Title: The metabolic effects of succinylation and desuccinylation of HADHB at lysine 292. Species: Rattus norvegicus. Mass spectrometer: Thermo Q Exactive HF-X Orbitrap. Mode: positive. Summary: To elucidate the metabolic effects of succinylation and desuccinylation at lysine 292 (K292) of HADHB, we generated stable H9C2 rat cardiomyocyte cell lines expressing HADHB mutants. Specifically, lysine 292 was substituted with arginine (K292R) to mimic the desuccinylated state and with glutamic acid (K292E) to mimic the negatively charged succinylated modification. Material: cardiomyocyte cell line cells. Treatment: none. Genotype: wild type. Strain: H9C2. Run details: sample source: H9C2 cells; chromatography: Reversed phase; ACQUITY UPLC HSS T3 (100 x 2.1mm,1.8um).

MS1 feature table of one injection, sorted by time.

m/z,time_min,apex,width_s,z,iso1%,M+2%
295.1897,5.63,1.1e6,11,-,-,-
338.3423,5.63,1.1e6,11,-,-,-
126.0220,5.63,8.1e5,6,-,-,-
223.1698,5.64,2.7e6,11,-,-,-
158.9864,5.64,2.7e6,104,-,-,-
120.0256,5.64,2.5e6,29,-,-,-
759.8359,5.64,2.2e6,17,-,-,-
335.2783,5.64,1.6e6,29,-,-,-
222.0553,5.64,1.5e6,104,-,-,-
130.1593,5.64,1.5e6,35,-,-,-
522.2286,5.64,1.2e6,7,-,-,-
99.5125,5.64,1.1e6,21,-,-,-
419.3158,5.64,9.1e5,18,-,-,-
94.0457,5.65,9.6e6,149,-,-,-
132.5314,5.65,8.5e6,61,-,-,-
113.0170,5.65,5.5e6,32,-,-,-
79.5732,5.65,4.9e6,9,-,-,-
274.2470,5.65,3.8e6,10,-,-,-
217.1439,5.65,3.4e6,3,-,-,-
141.9834,5.65,2.2e6,37,-,-,-
179.1433,5.65,1.9e6,13,-,-,-
291.2526,5.65,1.9e6,68,-,-,-
121.0235,5.65,1.5e6,26,-,-,-
148.0602,5.65,1.5e6,34,-,-,-
90.5798,5.65,1.5e6,11,-,-,-
79.8245,5.65,1.3e6,10,-,-,-
378.3224,5.65,9.1e5,4,-,-,-
122.5472,5.67,8.6e6,106,-,-,-
256.2638,5.67,5.8e6,14,-,-,-
334.2944,5.67,5.1e6,11,1,25,-
731.5994,5.67,3.3e6,4,-,-,-
79.5762,5.67,3.2e6,10,-,-,-
181.0144,5.67,2.5e6,36,-,-,-
91.5053,5.67,2.2e6,28,-,-,-
341.2855,5.67,1.7e6,9,-,-,-
118.0471,5.67,1.6e6,14,-,-,-
274.0919,5.67,1.5e6,26,-,-,-
748.5198,5.67,1.3e6,11,-,-,-
195.1224,5.67,1.3e6,20,-,-,-
89.0796,5.67,7.8e5,17,-,-,-
81.0534,5.67,7.6e5,23,-,-,-
199.1688,5.68,4.1e6,7,-,-,-
110.5223,5.68,3.4e6,238,-,-,-
750.5351,5.68,3.3e6,8,-,-,-
759.9826,5.68,2.1e6,19,-,-,-
95.0444,5.68,1.9e6,29,-,-,-
80.9483,5.68,1.4e6,20,-,-,-
143.1069,5.68,1.2e6,22,-,-,-
313.2004,5.68,1.1e6,6,-,-,-
106.0501,5.68,9.5e5,18,-,-,-
429.3380,5.68,9.0e5,4,-,-,-
84.0580,5.69,1.7e6,27,-,-,-
90.5828,5.69,1.1e6,10,-,-,-
196.0041,5.69,1.1e6,22,-,-,-
102.0384,5.69,1.1e6,14,-,-,-
113.0964,5.69,9.7e5,22,-,-,-
81.0453,5.69,9.5e5,22,-,-,-
93.0704,5.69,9.1e5,20,-,-,-
384.3092,5.70,8.2e6,11,1,22,-
109.1016,5.70,5.9e6,23,-,-,-
762.5870,5.70,2.3e6,9,-,-,-
205.1590,5.70,1.7e6,7,-,-,-
440.2756,5.70,1.6e6,4,-,-,-
202.1804,5.70,1.4e6,7,-,-,-
536.1648,5.70,1.4e6,33,-,-,-
141.0911,5.70,1.2e6,16,-,-,-
98.0606,5.70,8.6e5,17,-,-,-
343.2949,5.72,6.1e6,4,-,-,-
240.2323,5.72,3.2e6,4,-,-,-
322.0780,5.72,2.8e6,4,-,-,-
299.0615,5.72,2.5e6,3,-,-,-
93.1408,5.72,1.1e6,25,-,-,-
139.9878,5.73,5.3e6,74,-,-,-
293.1377,5.73,4.0e6,4,-,-,-
428.3359,5.73,2.9e6,10,-,-,-
328.1762,5.73,1.6e6,4,-,-,-
495.4064,5.73,1.3e6,7,-,-,-
197.1535,5.73,1.2e6,12,-,-,-
255.1951,5.73,1.2e6,7,-,-,-
284.9721,5.73,1.2e6,16,-,-,-
183.0098,5.73,1.1e6,19,-,-,-
215.9831,5.73,1.1e6,31,-,-,-
244.1907,5.73,8.4e5,8,-,-,-
131.5395,5.73,8.0e5,14,-,-,-
450.3782,5.74,9.4e6,11,-,-,-
145.0650,5.74,3.7e6,5,-,-,-
112.5198,5.74,3.0e6,34,-,-,-
510.3170,5.74,1.8e6,15,-,-,-
751.5518,5.74,1.6e6,7,-,-,-
253.1441,5.74,1.6e6,5,-,-,-
196.0171,5.74,1.4e6,141,-,-,-
292.2272,5.74,1.3e6,5,-,-,-
235.1327,5.74,1.2e6,5,-,-,-
153.0913,5.74,9.9e5,8,-,-,-
167.1428,5.74,9.1e5,6,-,-,-
267.1587,5.74,8.4e5,10,-,-,-
132.0353,5.75,2.7e6,26,-,-,-
76.0399,5.75,2.6e6,114,-,-,-
735.5661,5.75,2.5e6,16,-,-,-
202.9696,5.75,1.4e6,56,-,-,-
518.3240,5.75,1.4e6,11,-,-,-
112.8959,5.75,1.4e6,19,-,-,-
88.1126,5.75,9.9e5,4,-,-,-
123.0500,5.75,9.8e5,20,-,-,-
611.1828,5.75,9.6e5,12,-,-,-
102.1280,5.75,8.1e5,5,-,-,-
199.0013,5.77,1.0e7,80,-,-,-
111.5228,5.77,6.1e6,77,-,-,-
624.3950,5.77,2.9e6,8,-,-,-
123.1169,5.77,2.5e6,29,-,-,-
186.2216,5.77,2.0e6,11,-,-,-
135.1170,5.77,1.8e6,17,-,-,-
295.2266,5.77,1.1e6,8,-,-,-
127.1233,5.77,1.0e6,29,-,-,-
191.1062,5.77,1.0e6,8,-,-,-
172.1697,5.77,8.2e5,11,-,-,-
151.1484,5.77,8.2e5,4,-,-,-
102.5325,5.77,8.2e5,8,-,-,-
80.0500,5.78,1.1e7,20,-,-,-
250.1782,5.78,1.1e7,7,1,13,-
211.1696,5.78,7.9e6,7,1,14,-
95.0862,5.78,7.8e6,11,-,-,-
229.1796,5.78,7.7e6,6,-,-,-
272.2578,5.78,7.1e6,11,1,17,-
193.1587,5.78,6.9e6,7,1,13,-
185.1147,5.78,5.9e6,52,-,-,-
199.1325,5.78,4.8e6,5,-,-,-
175.1483,5.78,4.7e6,8,-,-,-
494.4059,5.78,4.0e6,8,-,-,-
536.3378,5.78,3.1e6,5,-,-,-
451.3806,5.78,2.1e6,13,-,-,-
279.0937,5.78,1.6e6,5,-,-,-
165.1641,5.78,1.4e6,10,-,-,-
99.0445,5.78,1.4e6,33,-,-,-
151.0966,5.78,1.2e6,30,-,-,-
538.4310,5.78,1.2e6,7,-,-,-
283.0999,5.78,1.1e6,5,-,-,-
749.5320,5.78,9.9e5,11,-,-,-
164.0422,5.78,9.9e5,24,-,-,-
203.1438,5.78,9.1e5,11,-,-,-
195.1019,5.78,8.9e5,5,-,-,-
224.0919,5.78,8.9e5,11,-,-,-
84.0643,5.79,1.0e7,97,-,-,-
718.5832,5.79,1.6e6,17,-,-,-
707.5456,5.79,1.6e6,14,-,-,-
114.0169,5.79,1.5e6,68,-,-,-
163.1120,5.79,1.3e6,13,-,-,-
183.1742,5.79,1.3e6,11,-,-,-
780.5542,5.79,1.2e6,15,-,-,-
140.0020,5.79,1.2e6,35,-,-,-
292.1025,5.79,9.5e5,5,-,-,-
78.1735,5.79,9.5e5,20,-,-,-
313.2733,5.79,9.3e5,14,-,-,-
115.0948,5.79,9.2e5,10,-,-,-
300.2543,5.79,8.8e5,5,-,-,-
163.1480,5.79,8.4e5,5,-,-,-
576.3335,5.80,1.9e6,8,-,-,-
558.3192,5.80,1.3e6,12,-,-,-
377.2983,5.80,1.2e6,5,-,-,-
184.1695,5.80,9.4e5,3,-,-,-
338.3409,5.80,8.6e5,11,-,-,-
536.3321,5.82,4.4e6,16,-,-,-
288.2528,5.82,2.9e6,5,-,-,-
372.1964,5.82,1.7e6,3,-,-,-
217.1061,5.82,1.4e6,30,-,-,-
753.5574,5.82,1.3e6,14,-,-,-
440.2759,5.83,8.2e6,4,-,-,-
295.1897,5.83,2.1e6,6,-,-,-
244.2269,5.83,1.8e6,3,-,-,-
400.7643,5.83,1.6e6,20,-,-,-
112.0508,5.83,8.7e5,6,-,-,-
455.2965,5.83,8.4e5,8,-,-,-
744.5565,5.84,1.2e6,7,-,-,-
136.0757,5.84,9.6e5,35,-,-,-
308.2790,5.84,8.4e5,14,-,-,-
342.1906,5.86,9.8e6,4,-,-,-
145.0648,5.86,8.5e6,4,-,-,-
470.2894,5.86,2.8e6,4,-,-,-
254.2478,5.86,2.6e6,13,-,-,-
296.1311,5.86,1.3e6,3,-,-,-
313.2361,5.86,1.1e6,18,-,-,-
122.0601,5.86,1.1e6,8,-,-,-
136.9402,5.86,9.1e5,20,-,-,-
247.1331,5.86,8.5e5,5,-,-,-
168.1385,5.87,4.0e6,5,-,-,-
83.0667,5.87,1.3e6,19,-,-,-
219.1379,5.87,1.3e6,6,-,-,-
111.5412,5.87,9.0e5,10,-,-,-
153.0910,5.87,8.5e5,8,-,-,-
278.1749,5.88,9.1e6,4,1,17,-
254.2107,5.88,5.2e6,4,-,-,-
272.2210,5.88,4.8e6,4,-,-,-
269.2108,5.88,4.4e6,10,1,17,-
260.1323,5.88,2.5e6,4,-,-,-
534.3170,5.88,1.5e6,9,-,-,-
480.3072,5.88,1.4e6,11,-,-,-
478.2926,5.88,1.1e6,5,-,-,-
625.5175,5.88,8.6e5,8,-,-,-
269.1745,5.88,8.5e5,5,-,-,-
773.5897,5.88,8.4e5,6,-,-,-
